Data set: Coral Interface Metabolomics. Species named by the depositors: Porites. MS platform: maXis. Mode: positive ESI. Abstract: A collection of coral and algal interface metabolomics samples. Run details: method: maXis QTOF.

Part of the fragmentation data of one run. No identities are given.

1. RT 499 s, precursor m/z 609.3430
609.3433,999; 607.4150,128; 594.3106,68; 593.3435,81; 592.3372,96; 591.3337,263; 581.3406,116; 567.3088,67; 566.3239,79; 565.3181,149; 550.2585,329; 521.2138,78; 464.2111,71; 442.1113,67; 328.2331,153; 327.2268,408; 280.2287,80; 91.0568,73

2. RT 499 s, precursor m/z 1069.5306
635.1552,42; 613.2322,48; 601.2169,40; 581.2295,42; 579.2332,68; 537.2761,172; 536.2717,368; 535.4048,43; 535.2707,999; 533.2433,48; 530.9421,54; 464.8752,40; 457.1968,48; 388.1400,42; 325.0709,39; 307.2133,39; 255.1474,46; 227.0202,39

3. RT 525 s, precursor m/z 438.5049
438.5033,999; 383.1555,59; 381.3095,65; 368.7489,68; 295.1470,53; 294.1404,59; 274.2746,65; 242.2892,99; 191.0047,56; 187.2214,76; 186.2218,63; 180.9885,62; 160.0960,54; 135.0091,54; 132.9934,54; 128.9600,74; 104.0084,90; 85.1010,92

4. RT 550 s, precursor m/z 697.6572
626.3755,54; 607.3976,65; 576.9305,53; 460.8676,70; 362.3346,112; 361.3260,280; 360.3224,999; 360.2738,80; 349.1216,64; 323.1131,106; 319.2230,66; 284.8594,56; 230.0702,60; 184.8903,59; 167.0023,52; 140.0697,76; 133.1009,72; 104.1096,128

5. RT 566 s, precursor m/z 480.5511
480.5504,999; 475.0627,146; 397.1841,93; 365.1049,93; 337.1498,106; 337.1064,386; 299.0667,175; 257.1073,99; 247.0932,129; 242.8434,101; 242.2832,123; 234.7617,112; 228.1960,95; 153.0375,91; 147.1130,112; 114.1006,127; 104.0084,103; 63.0734,104

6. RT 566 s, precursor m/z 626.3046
626.3124,482; 593.2802,320; 579.2525,350; 578.3456,269; 578.2528,551; 552.2753,999; 551.2645,581; 523.3345,282; 491.2281,380; 427.3080,269; 343.2159,256; 320.2401,290; 282.3159,256; 231.0909,277; 184.8906,256; 152.0089,277; 144.1672,299; 82.9436,273

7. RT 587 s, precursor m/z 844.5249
844.5268,999; 630.8522,143; 615.0308,160; 614.2226,127; 547.8530,139; 499.3376,136; 491.8942,136; 433.7919,123; 341.1457,134; 267.0116,127; 238.1209,127; 235.0603,146; 233.1473,118; 216.9192,146; 199.1417,130; 181.1249,261; 162.0081,139; 139.1165,136

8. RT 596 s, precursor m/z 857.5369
857.5414,999; 854.5940,182; 599.9412,127; 429.2705,129; 400.7220,158; 375.1782,122; 327.1461,233; 291.1244,131; 281.8452,144; 233.1747,127; 216.9235,138; 214.1534,260; 213.1446,222; 200.1417,182; 197.1049,151; 195.1456,160; 186.9985,158; 181.1250,160

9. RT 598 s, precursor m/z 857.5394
857.5410,999; 854.5878,181; 813.7034,99; 548.1932,96; 498.3569,98; 497.2658,103; 327.1895,98; 321.2551,98; 311.1180,104; 287.2035,109; 244.1402,104; 242.8405,104; 235.0849,94; 233.0200,94; 213.1486,237; 198.8587,99; 117.0906,98; 107.8588,119

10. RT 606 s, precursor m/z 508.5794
508.5816,999; 410.2039,136; 389.1710,152; 371.1614,157; 308.2492,128; 279.1485,155; 277.1362,133; 272.9691,128; 237.0760,162; 190.0224,133; 179.0814,143; 162.9938,235; 124.0903,185; 111.1159,133; 111.0823,143; 107.9702,140; 101.0617,157; 96.9205,147

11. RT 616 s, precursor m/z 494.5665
494.5696,999; 425.1293,90; 375.7870,83; 343.9347,99; 292.9419,106; 289.9454,93; 281.1051,96; 258.8284,93; 242.2833,83; 236.1346,103; 203.0460,90; 198.2229,101; 197.0783,98; 191.0323,104; 176.0672,106; 166.1049,124; 162.9982,111; 93.0749,90

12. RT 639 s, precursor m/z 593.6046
471.2464,156; 365.1480,158; 327.3363,296; 322.3185,208; 311.3134,274; 310.3654,196; 310.3132,999; 309.3236,304; 305.2389,158; 267.1263,156; 242.2870,148; 233.0237,244; 216.9285,158; 147.0002,166; 142.9483,186; 111.8572,151; 107.9706,206; 80.9501,168

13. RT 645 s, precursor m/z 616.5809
616.5864,999; 358.9583,210; 341.9938,224; 338.8506,206; 265.1662,283; 265.1435,234; 262.8600,227; 248.0218,220; 226.9512,227; 216.9210,363; 209.1005,217; 206.8959,206; 168.0333,206; 158.9628,231; 133.0871,213; 131.0768,241; 114.1047,245; 100.8917,206

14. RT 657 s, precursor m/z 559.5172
559.5220,999; 442.2131,164; 270.0677,144; 244.9892,182; 233.0294,139; 216.9285,162; 208.8932,150; 206.0912,155; 200.8626,139; 174.0187,164; 173.0368,141; 167.0081,141; 161.1317,173; 161.0132,144; 158.9640,162; 149.0412,137; 147.0097,166; 89.9225,148

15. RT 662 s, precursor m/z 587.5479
587.5522,999; 531.4323,104; 460.3368,146; 404.9945,112; 398.2184,112; 357.2207,124; 349.1702,92; 348.9427,102; 345.0150,104; 336.9763,97; 249.1157,100; 226.9574,132; 216.9219,102; 162.9988,146; 149.0165,90; 148.9398,104; 107.9660,99; 80.9480,92

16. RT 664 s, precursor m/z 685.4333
685.4297,999; 611.4013,67; 552.3278,68; 511.1452,71; 450.9905,88; 337.8375,69; 297.1371,71; 256.8229,106; 254.8295,70; 250.2649,66; 249.1312,72; 218.9229,111; 207.0930,63; 206.8939,68; 193.0784,73; 170.9634,72; 147.0166,75; 112.1194,68

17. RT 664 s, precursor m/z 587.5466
587.5474,999; 528.4799,131; 405.1578,129; 395.1850,129; 345.2065,152; 337.1035,191; 323.0843,150; 283.2812,135; 243.9188,127; 216.0851,127; 213.0423,160; 210.9844,147; 208.8848,158; 197.9760,147; 194.1212,127; 176.9962,133; 175.0315,137; 80.9516,127

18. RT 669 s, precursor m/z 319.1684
319.1668,999; 317.1866,126; 305.1483,116; 304.1456,116; 302.1348,108; 296.0637,126; 279.1426,116; 261.1135,136; 253.1013,105; 249.9864,124; 248.1042,103; 239.1133,120; 236.1044,105; 225.1172,110; 213.1177,329; 212.1044,110; 200.0409,112; 177.0712,122

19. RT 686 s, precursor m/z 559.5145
559.5185,999; 506.2987,131; 443.3068,154; 402.8525,147; 354.8684,129; 313.1750,137; 276.2262,129; 200.9546,156; 198.8608,222; 195.0945,116; 191.1086,131; 191.0152,123; 190.0165,116; 173.0778,129; 162.1368,131; 158.8956,137; 123.0448,131; 119.9685,118

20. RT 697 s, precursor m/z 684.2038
663.4671,240; 496.2574,324; 431.0884,345; 430.0894,269; 429.0919,999; 373.0831,220; 361.0304,258; 360.0273,579; 359.0323,736; 356.0739,460; 355.0702,321; 341.0219,316; 315.2903,261; 281.0465,235; 226.9539,519; 225.0453,484; 216.9224,290; 149.0489,319

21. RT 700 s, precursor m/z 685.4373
685.4369,999; 565.0853,197; 451.2198,191; 412.9867,194; 366.8543,243; 337.1008,264; 281.0515,219; 279.1154,191; 265.9733,185; 256.8206,188; 256.2220,197; 239.0974,191; 216.9213,249; 162.9967,219; 121.0993,203; 107.0841,191; 104.0105,188; 89.0611,194

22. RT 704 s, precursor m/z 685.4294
685.4307,999; 667.4686,184; 571.3091,198; 496.2665,165; 436.2820,198; 355.0776,190; 351.2710,176; 285.9973,212; 283.1036,179; 256.8215,179; 252.8815,165; 243.9371,176; 239.2440,184; 216.9242,176; 191.0177,162; 158.9680,160; 133.0839,198; 123.0402,160

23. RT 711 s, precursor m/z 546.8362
545.3266,583; 530.5262,510; 402.8777,474; 351.0006,445; 346.8568,467; 344.8679,802; 337.1035,605; 333.2034,438; 307.1093,474; 291.8744,503; 283.9315,474; 280.9997,467; 244.9421,445; 232.0802,481; 226.9552,897; 216.9239,999; 171.0991,489; 132.9934,496

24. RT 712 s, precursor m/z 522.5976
522.6006,999; 479.5451,121; 371.1696,115; 311.1216,117; 308.1938,125; 280.1561,138; 277.1828,144; 271.0156,130; 248.9970,115; 235.1307,121; 230.0166,115; 216.9253,354; 196.8692,187; 175.1321,123; 175.0380,127; 156.0798,138; 138.9081,119; 81.0716,134

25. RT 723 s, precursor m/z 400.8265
399.3068,999; 399.2079,496; 361.1995,97; 283.2566,118; 274.9630,128; 271.1147,109; 255.1667,105; 243.0696,251; 216.9241,206; 206.8982,140; 198.8570,104; 196.8760,95; 160.9649,104; 158.9687,126; 156.1377,116; 148.0065,112; 122.0637,133; 98.9822,102

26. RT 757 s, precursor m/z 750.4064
712.3909,204; 711.3834,365; 710.3827,307; 709.3799,999; 682.3495,115; 567.2378,109; 510.5580,167; 452.2594,104; 377.9519,104; 351.8280,115; 304.0134,109; 233.0261,136; 232.8944,109; 226.9788,118; 216.9257,116; 107.9703,132; 98.0747,111; 92.0269,111

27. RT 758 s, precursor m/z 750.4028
746.5357,106; 712.3723,209; 711.3788,749; 710.3810,596; 709.3777,999; 689.4949,108; 559.3757,112; 511.5610,131; 416.9822,117; 376.0824,115; 365.1343,119; 295.1188,108; 294.9524,148; 254.8200,113; 239.9858,110; 226.9523,221; 216.9251,241; 195.0001,121

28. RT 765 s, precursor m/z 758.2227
429.0910,291; 415.0428,184; 360.0370,268; 359.0309,295; 358.0880,153; 356.0723,165; 355.0772,203; 301.0660,237; 299.0605,999; 298.9643,161; 281.0494,480; 239.0968,519; 226.9537,197; 216.9198,149; 167.0558,214; 149.0655,232; 148.0092,159; 146.8483,176

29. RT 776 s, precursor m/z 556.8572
473.2620,276; 380.2853,285; 320.9982,276; 272.9592,263; 231.1392,254; 226.9491,999; 223.8865,263; 217.1066,285; 216.9243,530; 181.0847,307; 162.9989,504; 133.0850,272; 120.9877,259; 120.9680,333; 90.9762,267; 80.9498,298; 80.0509,263; 71.9995,302

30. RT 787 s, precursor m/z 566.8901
366.1733,96; 365.1432,91; 362.9245,195; 338.1602,107; 314.1899,83; 310.3177,101; 282.2827,85; 257.0342,81; 244.1525,93; 227.9501,104; 226.9527,999; 224.0208,104; 216.0127,89; 199.0661,110; 158.9655,429; 156.9227,101; 90.9795,177; 55.0074,99

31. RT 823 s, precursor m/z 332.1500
286.1763,81; 279.8493,89; 273.0608,49; 250.9292,36; 238.9219,71; 229.9498,70; 218.0417,71; 211.8749,56; 206.8931,73; 190.9577,134; 176.9357,45; 150.0636,77; 149.0608,999; 146.9947,85; 143.0831,74; 107.0447,75; 105.0340,498; 95.0469,71
